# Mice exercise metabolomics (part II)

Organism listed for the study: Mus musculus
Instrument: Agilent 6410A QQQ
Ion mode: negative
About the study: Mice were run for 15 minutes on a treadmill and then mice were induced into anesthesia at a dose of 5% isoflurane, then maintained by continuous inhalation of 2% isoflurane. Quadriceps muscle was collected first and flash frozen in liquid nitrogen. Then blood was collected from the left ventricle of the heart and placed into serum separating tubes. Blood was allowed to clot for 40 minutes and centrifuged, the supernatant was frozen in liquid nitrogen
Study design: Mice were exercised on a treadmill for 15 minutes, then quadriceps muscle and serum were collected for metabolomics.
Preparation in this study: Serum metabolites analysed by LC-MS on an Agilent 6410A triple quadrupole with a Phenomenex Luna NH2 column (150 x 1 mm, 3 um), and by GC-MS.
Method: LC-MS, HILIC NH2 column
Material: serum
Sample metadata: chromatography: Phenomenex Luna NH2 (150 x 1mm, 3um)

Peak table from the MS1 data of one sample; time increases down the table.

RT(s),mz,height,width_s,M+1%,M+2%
1106,469.082,8.2e2,7,-,-
1107,312.976,3.0e3,11,-,-
1107,595.009,2.4e3,7,-,-
1107,359.989,1.9e3,9,-,-
1107,134.898,1.8e3,61,-,-
1107,376.949,1.5e3,6,-,-
1107,588.999,1.5e3,7,-,-
1107,396.948,1.3e3,10,-,-
1107,616.962,1.3e3,6,-,-
1107,617.995,1.2e3,6,-,-
1107,638.079,1.2e3,9,-,-
1107,516.935,1.1e3,9,-,-
1107,532.897,1.0e3,7,-,-
1107,596.973,9.8e2,9,-,-
1107,696.973,9.2e2,6,-,-
1107,334.990,8.6e2,5,-,-
1108,298.971,2.7e3,6,-,-
1108,849.051,2.0e3,6,-,-
1108,96.972,1.9e3,11,-,-
1108,174.955,1.6e3,11,-,-
1108,505.039,1.6e3,8,-,-
1108,472.931,1.2e3,9,22,35
1108,609.051,9.6e2,6,-,-
1108,678.959,8.8e2,5,-,-
1108,437.966,8.7e2,6,-,-
1109,199.003,2.9e3,10,-,-
1109,259.025,1.4e3,13,-,-
1109,278.994,1.2e3,9,-,-
1109,458.974,1.2e3,5,-,-
1109,602.983,1.1e3,6,-,-
1109,121.032,1.0e3,11,-,-
1110,333.027,3.2e3,6,-,-
1110,304.023,9.0e2,7,-,-
1111,461.279,9.3e2,15,-,-
1112,374.974,1.9e3,14,-,-
1112,205.040,1.1e3,8,-,-
1112,273.004,1.1e3,8,-,-
1112,221.846,8.6e2,6,-,-
1113,197.810,1.9e3,10,-,-
1113,257.824,1.4e3,7,-,-
